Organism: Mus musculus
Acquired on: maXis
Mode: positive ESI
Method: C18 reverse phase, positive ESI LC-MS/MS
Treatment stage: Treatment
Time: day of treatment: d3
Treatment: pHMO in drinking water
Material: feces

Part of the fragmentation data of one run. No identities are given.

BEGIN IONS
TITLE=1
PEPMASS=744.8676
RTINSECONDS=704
117.0989 51
389.2616 44
409.2788 70
438.2998 52
447.3086 59
467.3235 96
496.3459 54
554.4009 52
554.8975 45
583.4097 47
621.4459 44
679.4824 42
725.5181 84
744.8696 999
END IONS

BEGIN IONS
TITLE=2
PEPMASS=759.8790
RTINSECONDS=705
179.1186 34
335.2228 48
375.2503 35
380.2670 30
433.2956 32
447.3001 33
467.3264 35
487.3371 30
489.3365 34
490.3332 30
496.3552 46
547.8871 41
576.4101 35
759.8802 999
END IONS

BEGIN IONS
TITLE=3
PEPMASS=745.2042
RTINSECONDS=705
117.0937 21
313.2113 36
342.7382 31
380.2621 35
409.2823 34
447.3088 21
467.3247 38
496.3478 24
554.3928 25
611.9374 21
725.5167 26
725.8652 24
729.5249 22
745.2049 999
END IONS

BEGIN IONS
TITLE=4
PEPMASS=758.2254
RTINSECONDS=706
175.1407 688
179.1240 814
342.2292 715
342.7303 774
373.2306 728
380.2593 854
409.2816 681
467.8293 999
489.3371 748
496.3430 688
525.3609 688
547.3793 728
547.8715 807
723.5248 761
END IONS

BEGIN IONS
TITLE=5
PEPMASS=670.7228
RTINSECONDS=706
301.2183 109
366.2529 104
367.9000 100
373.2433 212
468.3184 131
484.3323 103
489.3325 121
489.3610 112
554.3842 113
621.4177 103
662.8196 100
667.4322 112
668.4260 162
670.7188 999
END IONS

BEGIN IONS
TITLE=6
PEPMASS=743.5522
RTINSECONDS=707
215.1504 891
389.2650 761
409.2812 999
438.3052 624
447.3111 685
467.3270 819
467.8265 808
496.3457 919
496.8477 736
505.3480 718
525.3694 746
679.4995 728
740.2728 675
740.5239 794
END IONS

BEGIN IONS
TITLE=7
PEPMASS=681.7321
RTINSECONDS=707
344.2335 208
415.9507 147
421.9299 180
431.3004 163
440.7896 145
447.7832 163
469.3039 145
487.3526 171
494.6740 299
509.3113 163
526.3759 150
556.3627 219
562.3844 165
681.7279 999
END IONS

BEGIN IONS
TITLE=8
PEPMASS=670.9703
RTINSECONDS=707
163.0029 182
224.8087 133
365.2100 131
374.2464 136
382.9249 144
433.3336 133
533.3751 148
547.8737 148
556.8880 125
563.8787 146
667.0248 128
668.1395 125
668.4364 295
670.9761 999
END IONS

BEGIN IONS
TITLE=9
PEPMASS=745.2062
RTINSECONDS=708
186.1310 23
313.2116 29
351.2347 29
389.2666 27
409.2861 55
409.7841 39
438.3013 40
447.3115 44
467.3262 23
496.3514 28
496.8534 38
583.4147 28
621.4406 44
745.2062 999
END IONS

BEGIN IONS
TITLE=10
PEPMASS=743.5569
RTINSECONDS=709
380.2610 779
409.2816 664
438.3062 993
438.8043 855
447.3101 999
467.3202 787
467.8289 526
496.3425 623
505.3543 500
525.3738 952
554.3921 511
563.3975 500
583.4127 540
621.4424 494
END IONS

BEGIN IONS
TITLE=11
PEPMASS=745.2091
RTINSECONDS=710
389.2675 28
409.2842 24
409.7767 22
438.3046 36
438.8044 23
447.3140 29
467.3294 31
496.3496 50
496.8506 45
505.3555 37
525.3708 32
554.3900 28
563.3992 31
745.2086 999
END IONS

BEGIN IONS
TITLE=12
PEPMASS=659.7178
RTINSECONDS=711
117.0966 102
174.9484 102
175.1404 98
215.1593 96
316.1859 101
393.2863 94
437.3003 93
475.3425 98
489.3432 93
497.3630 109
498.3922 97
622.4805 96
623.4183 97
659.7239 999
END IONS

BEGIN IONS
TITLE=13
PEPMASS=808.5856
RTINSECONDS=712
90.9863 93
157.1304 140
177.1254 90
298.9898 81
388.2609 129
475.3449 87
690.5285 142
744.8652 89
759.8954 123
760.2160 208
760.5438 126
760.8953 110
802.7598 92
808.5895 999
END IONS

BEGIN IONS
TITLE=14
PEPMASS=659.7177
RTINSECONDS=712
144.0868 124
151.0903 130
158.9724 181
163.1185 119
209.1319 121
315.8871 119
381.2662 115
490.3235 116
554.4135 127
563.4080 116
605.4109 124
633.4634 119
656.9742 149
659.7216 999
END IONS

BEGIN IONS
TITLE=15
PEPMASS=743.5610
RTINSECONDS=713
117.0951 498
380.2635 798
380.7650 479
389.2697 650
409.2835 719
438.3096 640
447.3121 999
467.3328 704
496.3516 830
525.3726 842
583.9227 645
621.4469 525
679.4927 604
737.5447 609
END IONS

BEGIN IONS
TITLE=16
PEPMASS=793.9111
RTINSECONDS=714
157.1143 71
424.2935 84
438.3108 88
482.3364 146
525.3711 117
737.5339 112
744.8771 315
745.2109 258
745.5472 324
745.8819 196
746.2126 93
788.3280 78
791.5800 76
793.9148 999
END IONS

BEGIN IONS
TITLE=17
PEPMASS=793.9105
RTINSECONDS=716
108.0917 66
157.1308 76
259.1820 66
371.8389 74
394.2635 83
409.2805 118
483.3240 76
744.8760 185
745.2156 546
745.2968 72
745.5502 208
746.2123 167
746.8501 67
793.9113 999
END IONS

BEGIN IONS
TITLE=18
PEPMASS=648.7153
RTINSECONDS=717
90.9816 167
117.0973 158
302.2198 189
328.2527 167
397.2681 163
402.2642 178
416.3087 161
440.2972 165
463.3039 158
518.8615 158
540.3735 158
635.4572 163
642.4626 163
648.7187 999
END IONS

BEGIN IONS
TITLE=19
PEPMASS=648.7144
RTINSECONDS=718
313.2110 164
316.1945 195
375.2538 173
380.2675 249
439.7878 164
447.3469 186
464.6779 177
467.3351 166
496.3565 175
555.8420 175
600.4122 171
606.9165 166
635.4563 182
648.7133 999
END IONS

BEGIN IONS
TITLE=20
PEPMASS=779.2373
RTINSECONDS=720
101.0645 125
175.1426 119
206.1473 120
389.2661 132
402.2694 210
448.3094 119
525.3740 179
738.5437 129
739.5303 143
739.8980 119
747.3195 114
773.9653 114
776.7996 220
779.2300 999
END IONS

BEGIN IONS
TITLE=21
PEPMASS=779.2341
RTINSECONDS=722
117.0955 82
157.1276 58
229.1676 56
380.7565 53
422.2896 78
460.3112 57
460.3469 59
461.3241 83
489.3405 51
505.3527 56
525.3697 133
547.8870 54
605.9323 71
779.2322 999
END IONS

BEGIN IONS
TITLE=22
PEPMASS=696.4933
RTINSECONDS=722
190.9120 746
262.8452 528
324.1830 598
367.2480 584
395.2685 521
412.2770 521
469.0233 514
482.3348 662
569.4236 633
599.4072 774
620.4227 591
642.6911 542
642.9431 894
659.9715 999
END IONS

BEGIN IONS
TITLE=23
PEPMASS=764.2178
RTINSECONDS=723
117.0938 96
343.2414 84
371.2582 85
380.2539 111
409.2820 152
467.3297 71
467.8439 92
525.3679 95
525.8551 72
563.3998 85
583.9343 72
685.9842 77
744.8690 135
764.2142 999
END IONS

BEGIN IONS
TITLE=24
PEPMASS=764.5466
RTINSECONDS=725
186.1273 68
244.1754 58
331.2207 48
380.2666 52
429.2957 52
438.3015 68
467.3329 56
467.8253 50
525.8677 52
621.4399 53
670.4823 50
679.4891 64
744.8640 72
764.5502 999
END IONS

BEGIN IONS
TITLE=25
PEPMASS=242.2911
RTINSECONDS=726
100.1163 172
101.1203 113
108.0753 106
128.1476 110
130.1633 167
132.9956 129
142.1643 999
143.1656 181
184.2114 252
186.2297 521
186.9745 110
187.2286 141
199.2297 111
242.2926 601
END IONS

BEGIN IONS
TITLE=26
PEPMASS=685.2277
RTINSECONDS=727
82.9502 123
343.2368 174
363.2725 125
417.2438 169
421.9392 128
435.9458 130
446.3109 118
467.3243 141
504.3430 141
555.8900 162
570.8903 135
576.4057 120
591.4083 115
685.2269 999
END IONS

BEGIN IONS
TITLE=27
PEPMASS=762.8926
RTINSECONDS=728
186.1292 545
342.2307 427
409.7755 436
438.2978 999
447.3071 548
467.3174 448
496.3442 563
496.8434 545
505.3608 457
555.3878 427
621.4294 415
679.4704 406
737.5220 457
759.5671 475
END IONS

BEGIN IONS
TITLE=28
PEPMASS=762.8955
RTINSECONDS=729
117.0939 951
157.1119 639
322.2088 543
380.2570 941
409.2781 999
409.7820 884
438.3013 913
438.8070 514
467.3234 720
496.3475 519
525.8708 643
554.3873 586
583.9087 490
759.8655 543
END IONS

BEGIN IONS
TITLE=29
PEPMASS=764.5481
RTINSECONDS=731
117.0962 29
157.1063 28
371.2500 29
380.2593 40
380.7530 31
389.2629 29
447.3072 33
467.3246 36
467.8282 32
496.3487 37
554.8915 29
680.4830 26
759.6257 33
764.5463 999
END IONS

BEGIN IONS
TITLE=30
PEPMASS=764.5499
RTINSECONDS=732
157.1072 25
175.1384 29
351.2360 40
389.2649 25
409.2857 26
467.3220 31
496.8498 29
503.3433 31
525.8699 25
583.4052 29
679.4791 30
737.5191 28
738.5255 32
764.5504 999
END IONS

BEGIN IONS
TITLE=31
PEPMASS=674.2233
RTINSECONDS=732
117.0956 129
254.1523 147
301.2174 169
308.1890 138
347.2000 137
349.9019 131
358.9100 173
380.2526 144
387.7673 133
407.2669 129
465.6537 142
621.4492 133
672.4657 212
674.2259 999
END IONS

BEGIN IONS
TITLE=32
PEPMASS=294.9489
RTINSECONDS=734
90.9849 223
110.0292 109
115.9690 999
117.9644 300
119.9618 188
133.9782 148
150.9712 103
160.9882 103
161.9937 128
211.9599 112
240.1619 104
247.9716 196
253.8738 106
262.2664 112
END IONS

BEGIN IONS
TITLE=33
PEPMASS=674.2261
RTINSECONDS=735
184.9548 127
197.1202 159
248.1727 122
315.2088 122
375.2439 119
391.9206 124
432.7859 176
483.3215 173
487.3419 215
496.8542 127
504.3401 124
567.8940 124
657.9297 202
674.2234 999
END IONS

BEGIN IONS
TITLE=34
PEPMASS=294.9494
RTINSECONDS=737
76.9364 132
108.0860 129
115.9687 795
116.9723 116
117.9651 999
118.9728 107
119.9602 166
200.8780 101
223.0377 134
223.1268 114
229.9705 180
231.9609 112
248.9783 112
254.2911 202
END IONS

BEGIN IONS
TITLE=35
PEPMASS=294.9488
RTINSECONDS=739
90.9797 91
105.0690 84
115.9687 999
117.9645 676
119.9590 193
120.9605 107
137.9940 87
157.0672 104
158.9689 122
175.0049 91
180.0827 85
211.9568 166
226.9588 82
229.9610 82
END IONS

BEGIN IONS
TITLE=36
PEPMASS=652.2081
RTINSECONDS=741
198.9972 174
373.2605 148
381.2377 158
395.2685 167
438.3168 248
445.1764 155
461.3094 191
475.3254 150
482.3335 148
489.3357 162
505.3488 153
511.3416 172
574.7357 155
652.2059 999
END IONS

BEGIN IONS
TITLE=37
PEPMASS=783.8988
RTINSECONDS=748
82.0385 138
218.0834 106
302.2154 233
371.2584 114
400.2643 112
409.2751 119
447.3070 117
447.3435 105
496.3518 123
525.3577 168
554.3994 108
765.2069 130
765.2729 138
783.8951 999
END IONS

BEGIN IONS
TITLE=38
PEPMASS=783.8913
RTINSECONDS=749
233.1822 94
350.2325 99
380.7834 123
389.2700 95
467.8220 136
496.3432 132
496.8354 128
525.3629 107
526.3748 97
554.3848 135
583.4366 95
737.5126 115
780.1719 98
783.8946 999
END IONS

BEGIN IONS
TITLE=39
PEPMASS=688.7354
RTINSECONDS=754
173.1086 192
265.1198 159
300.6830 159
356.2072 161
412.4991 146
439.2903 148
446.2972 146
453.3030 178
484.9963 148
525.8784 157
541.3494 161
651.9612 172
684.5977 183
688.7355 999
END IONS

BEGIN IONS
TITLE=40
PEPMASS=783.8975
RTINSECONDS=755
115.0779 43
234.1853 47
313.2070 64
438.3094 61
438.7997 53
467.3330 55
496.3410 73
496.8418 62
525.3714 47
554.3932 54
583.4282 51
719.8329 44
781.7604 46
783.8954 999
END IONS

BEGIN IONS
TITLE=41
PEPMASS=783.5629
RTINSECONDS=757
380.2559 74
389.2657 121
409.2804 75
429.2977 97
438.3211 100
467.8183 158
496.3487 92
505.3391 78
525.3631 91
525.8783 96
526.3799 93
555.3896 96
583.4039 82
783.5617 999
END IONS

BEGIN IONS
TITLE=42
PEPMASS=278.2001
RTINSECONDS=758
91.0579 285
105.0737 406
117.0740 533
129.0740 205
155.0907 408
178.0842 275
179.0911 253
191.0922 999
203.0929 364
204.1009 336
205.1079 531
218.1172 597
233.1408 533
278.1992 180
END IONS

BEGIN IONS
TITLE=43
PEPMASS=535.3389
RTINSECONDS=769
124.0874 99
175.0416 110
190.9119 97
207.0271 101
216.0712 106
231.0955 95
301.2209 101
321.0910 108
325.0430 95
325.1828 104
325.2079 106
365.1891 104
369.1546 110
535.3375 999
END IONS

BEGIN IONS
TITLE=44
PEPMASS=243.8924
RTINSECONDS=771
100.1169 298
101.1190 119
108.0963 122
116.9753 132
117.9631 110
128.1494 111
130.1651 134
142.1642 999
143.1678 184
158.9641 116
184.2108 145
186.1111 160
186.2276 350
242.2926 429
END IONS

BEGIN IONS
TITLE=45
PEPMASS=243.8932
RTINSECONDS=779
94.0697 119
100.1167 205
115.9692 114
124.0990 117
128.1462 99
129.1520 94
133.9884 94
142.1646 999
143.1644 100
184.2126 190
186.2291 508
187.2283 114
192.8805 172
242.2938 461
END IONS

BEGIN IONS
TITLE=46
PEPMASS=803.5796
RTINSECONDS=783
158.9678 106
176.1482 99
215.1519 112
244.1710 105
438.2920 101
438.8033 122
496.3417 165
497.3520 104
525.8845 115
545.8784 106
583.9041 93
670.4819 93
761.5386 96
803.5817 999
END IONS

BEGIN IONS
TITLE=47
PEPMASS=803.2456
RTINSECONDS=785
157.1072 128
215.1462 117
302.7207 139
351.7307 135
410.3021 121
427.4797 117
456.3366 132
466.3238 133
516.3446 119
525.3767 227
762.5488 146
795.8541 123
796.5825 191
803.2418 999
END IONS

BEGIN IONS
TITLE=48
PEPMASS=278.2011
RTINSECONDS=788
91.0581 370
105.0739 405
115.0585 234
117.0744 503
129.0756 267
178.0854 358
179.0925 332
191.0934 999
203.0937 323
204.1003 354
205.1087 385
218.1188 755
233.1422 697
278.2024 232
END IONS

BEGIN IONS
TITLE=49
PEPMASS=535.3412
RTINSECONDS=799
140.0403 101
163.0047 107
171.0459 91
175.0365 92
185.0195 95
192.8838 95
199.0955 106
202.2496 92
245.0788 101
255.0628 119
301.2188 148
329.2502 94
356.0647 101
535.3394 999
END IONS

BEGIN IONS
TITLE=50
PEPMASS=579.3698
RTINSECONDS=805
105.0794 97
139.0472 93
151.0422 118
156.0402 97
158.9700 126
174.0571 106
279.2053 120
291.0138 95
327.2389 151
343.2265 185
408.9786 108
414.2096 98
513.5839 97
579.3687 999
END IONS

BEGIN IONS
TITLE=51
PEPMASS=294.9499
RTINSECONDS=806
90.9854 129
115.9688 999
116.9772 180
117.9642 684
118.9882 112
119.9600 213
133.9810 113
135.1255 113
167.0916 96
198.2304 112
221.1749 105
229.9616 163
231.9547 107
233.9581 108
END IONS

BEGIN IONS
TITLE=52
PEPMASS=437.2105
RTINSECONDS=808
118.9710 85
128.1153 80
154.9302 84
207.1027 84
233.9920 99
239.0612 80
245.0988 88
257.1608 89
310.0748 85
325.2161 88
327.2372 223
377.1367 84
389.2037 135
437.2091 999
END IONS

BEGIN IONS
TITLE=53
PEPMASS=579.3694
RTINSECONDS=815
126.0303 115
160.9929 98
172.0064 104
184.8950 170
255.0678 107
278.0034 95
327.2292 133
330.1161 118
375.1062 105
411.1110 105
509.4102 95
521.2700 142
557.0490 98
579.3693 999
END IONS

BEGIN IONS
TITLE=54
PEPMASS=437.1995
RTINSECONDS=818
154.9685 116
193.0873 88
222.0162 94
239.0523 102
267.0573 100
327.2339 97
372.1829 97
373.2322 100
389.2491 88
391.8696 100
435.1578 152
435.2198 116
435.3280 125
437.2009 999
END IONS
